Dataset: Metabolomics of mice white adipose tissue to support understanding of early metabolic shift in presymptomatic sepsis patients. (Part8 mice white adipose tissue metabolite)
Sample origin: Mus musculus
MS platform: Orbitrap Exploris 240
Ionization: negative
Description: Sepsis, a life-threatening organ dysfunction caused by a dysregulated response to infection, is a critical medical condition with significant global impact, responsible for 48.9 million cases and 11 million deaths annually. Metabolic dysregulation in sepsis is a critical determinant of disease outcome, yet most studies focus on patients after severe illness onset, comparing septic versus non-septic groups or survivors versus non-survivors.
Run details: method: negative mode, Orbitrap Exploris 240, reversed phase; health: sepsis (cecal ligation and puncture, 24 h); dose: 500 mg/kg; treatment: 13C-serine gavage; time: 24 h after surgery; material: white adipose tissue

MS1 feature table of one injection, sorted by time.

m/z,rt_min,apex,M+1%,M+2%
576.301,7.16,4.3e4,-,-
486.207,7.17,2.0e5,-,-
470.249,7.17,1.2e5,-,-
343.140,7.17,1.1e5,-,-
626.339,7.17,9.5e4,-,-
548.323,7.17,8.7e4,-,-
558.352,7.17,8.4e4,-,-
193.051,7.17,8.0e4,-,-
512.346,7.17,7.7e4,-,-
435.209,7.17,7.1e4,-,-
297.134,7.17,6.0e4,-,-
392.232,7.17,4.5e4,-,-
490.217,7.18,1.3e5,-,-
157.087,7.18,1.2e5,-,-
415.235,7.19,2.4e5,-,-
195.103,7.19,8.0e4,-,-
151.113,7.19,6.4e4,-,-
398.191,7.19,5.2e4,-,-
219.066,7.19,5.0e4,-,-
504.233,7.21,1.0e5,-,-
401.183,7.21,7.2e4,-,-
529.228,7.21,4.9e4,-,-
231.124,7.21,4.6e4,-,-
335.111,7.22,1.9e5,-,-
515.176,7.22,1.2e5,-,-
447.189,7.22,7.0e4,-,-
464.179,7.22,6.9e4,-,-
381.116,7.22,6.7e4,-,-
437.160,7.22,5.0e4,-,-
173.082,7.23,1.9e5,-,-
375.166,7.23,5.3e4,-,-
183.005,7.24,1.8e5,-,-
167.108,7.24,9.3e4,-,-
175.098,7.24,6.3e4,-,-
121.029,7.24,6.2e4,-,-
360.239,7.25,3.2e5,22,-
185.082,7.25,2.2e5,-,-
261.134,7.25,6.5e4,-,-
294.982,7.25,4.4e4,-,-
249.032,7.26,2.5e5,-,-
243.124,7.26,1.8e5,-,-
687.376,7.26,6.6e4,-,-
287.186,7.26,6.2e4,-,-
102.934,7.26,4.7e4,-,-
301.932,7.27,1.0e5,-,-
189.113,7.27,5.3e4,-,-
299.935,7.28,2.6e5,-,-
287.023,7.28,9.7e4,-,-
710.410,7.28,7.0e4,-,-
299.096,7.28,6.6e4,-,-
410.896,7.28,4.7e4,-,-
270.020,7.28,4.6e4,-,-
429.251,7.28,4.5e4,-,-
339.956,7.29,3.3e5,19,-
224.027,7.29,2.5e5,7,-
125.097,7.29,2.1e5,-,-
225.025,7.29,1.7e5,-,-
209.080,7.29,1.1e5,-,-
329.927,7.29,1.0e5,-,-
242.038,7.29,9.7e4,-,-
287.044,7.29,8.6e4,-,-
332.020,7.29,6.6e4,-,-
598.307,7.29,6.3e4,-,-
243.036,7.29,5.7e4,-,-
530.320,7.29,5.6e4,-,-
328.026,7.29,4.6e4,-,-
512.346,7.30,6.6e4,-,-
287.107,7.30,4.8e4,-,-
155.071,7.30,4.8e4,-,-
547.310,7.30,4.5e4,-,-
353.014,7.32,1.8e5,25,49
317.037,7.32,8.3e4,35,-
202.091,7.32,7.2e4,-,-
102.934,7.32,4.6e4,-,-
348.051,7.33,1.4e5,-,-
255.070,7.33,7.4e4,-,-
338.023,7.33,6.2e4,-,-
271.166,7.34,6.2e4,-,-
402.261,7.34,4.4e4,-,-
145.087,7.35,1.3e5,-,-
225.113,7.35,4.3e4,-,-
301.006,7.36,7.3e4,-,-
303.145,7.36,6.9e4,-,-
102.933,7.36,4.4e4,-,-
214.145,7.37,2.7e5,-,-
225.008,7.37,2.0e5,-,-
375.024,7.37,6.3e4,34,-
357.196,7.39,9.4e4,-,-
255.062,7.39,8.6e4,-,-
371.255,7.39,8.5e4,-,-
199.098,7.39,7.3e4,-,-
236.096,7.40,3.1e5,7,-
224.027,7.40,1.8e5,-,-
225.025,7.40,1.3e5,-,-
375.933,7.40,1.1e5,-,-
242.038,7.40,5.3e4,-,-
661.407,7.42,3.0e5,37,37
287.198,7.42,2.8e5,-,-
688.426,7.42,2.5e5,39,-
185.082,7.42,1.9e5,-,-
684.413,7.42,1.6e5,43,-
357.966,7.42,5.3e4,-,-
245.139,7.42,4.5e4,-,-
554.393,7.44,1.2e5,-,-
210.077,7.44,7.1e4,-,-
102.934,7.45,5.7e4,-,-
251.129,7.45,5.0e4,-,-
353.013,7.46,1.8e5,-,-
405.925,7.46,1.2e5,26,49
380.033,7.46,8.5e4,-,-
384.861,7.46,7.4e4,-,-
302.023,7.46,5.6e4,-,-
403.198,7.46,4.8e4,-,-
257.139,7.46,4.7e4,-,-
152.035,7.47,5.3e4,-,-
348.033,7.48,5.5e4,-,-
165.979,7.49,1.6e5,-,-
159.103,7.49,1.3e5,-,-
307.104,7.49,4.7e4,-,-
261.098,7.50,7.5e4,-,-
102.933,7.50,6.5e4,-,-
241.039,7.52,2.3e5,-,-
287.045,7.52,1.4e5,-,-
385.962,7.52,1.3e5,-,-
213.113,7.52,6.5e4,-,-
375.933,7.52,4.6e4,-,-
289.166,7.53,5.0e4,-,-
188.951,7.55,1.8e5,-,-
144.962,7.55,1.4e5,-,-
185.118,7.55,1.2e5,-,-
190.949,7.55,1.1e5,-,-
269.085,7.55,6.7e4,-,-
429.970,7.56,8.4e4,33,-
294.065,7.56,7.7e4,-,-
417.213,7.58,1.3e5,-,-
377.058,7.58,5.7e4,-,-
250.976,7.59,2.9e5,-,-
134.987,7.59,1.7e5,-,-
152.035,7.59,1.5e5,-,-
345.156,7.59,1.2e5,-,-
345.032,7.59,6.8e4,-,-
287.150,7.59,6.5e4,-,-
461.960,7.59,6.2e4,-,-
179.108,7.59,5.4e4,-,-
159.103,7.62,8.0e4,-,-
102.934,7.63,6.2e4,-,-
309.102,7.65,3.1e5,14,-
221.082,7.65,8.4e4,-,-
399.977,7.65,6.5e4,-,-
475.975,7.66,1.1e5,32,-
682.402,7.66,8.2e4,-,-
631.404,7.66,6.7e4,-,-
241.145,7.66,4.7e4,-,-
443.967,7.67,8.5e4,34,-
325.166,7.67,4.7e4,-,-
299.198,7.68,3.0e5,-,-
431.229,7.68,2.1e5,20,-
227.129,7.68,6.3e4,-,-
489.973,7.69,2.3e5,-,-
505.049,7.69,1.5e5,37,29
479.944,7.69,8.2e4,-,-
130.937,7.69,7.1e4,-,-
211.088,7.69,6.0e4,-,-
329.085,7.70,1.7e5,-,-
415.234,7.70,6.4e4,-,-
481.942,7.70,5.0e4,-,-
387.099,7.73,1.9e5,-,-
199.134,7.73,1.8e5,-,-
173.118,7.73,1.2e5,-,-
317.037,7.73,9.0e4,-,-
431.030,7.73,7.3e4,-,-
283.101,7.73,6.3e4,-,-
298.047,7.74,2.7e5,-,-
299.044,7.74,2.2e5,-,-
315.058,7.74,1.8e5,-,-
223.028,7.74,1.6e5,-,-
429.051,7.74,1.3e5,-,-
411.979,7.74,1.2e5,-,-
426.952,7.74,1.1e5,-,-
271.192,7.74,8.4e4,-,-
490.974,7.74,8.0e4,-,-
351.034,7.74,6.1e4,-,-
457.982,7.74,5.1e4,-,-
491.971,7.74,5.0e4,-,-
281.027,7.75,1.4e5,-,-
219.951,7.75,6.0e4,-,-
348.219,7.76,5.8e4,-,-
442.167,7.76,4.4e4,-,-
103.920,7.76,4.3e4,-,-
426.968,7.77,1.1e5,-,-
416.207,7.77,9.7e4,-,-
253.145,7.78,1.5e5,-,-
459.980,7.79,2.8e5,-,-
449.952,7.79,1.1e5,-,-
193.087,7.80,1.1e5,-,-
447.980,7.82,2.6e5,-,-
338.984,7.82,1.9e5,-,-
594.218,7.82,1.3e5,-,-
462.878,7.82,1.2e5,-,-
622.248,7.82,7.2e4,-,-
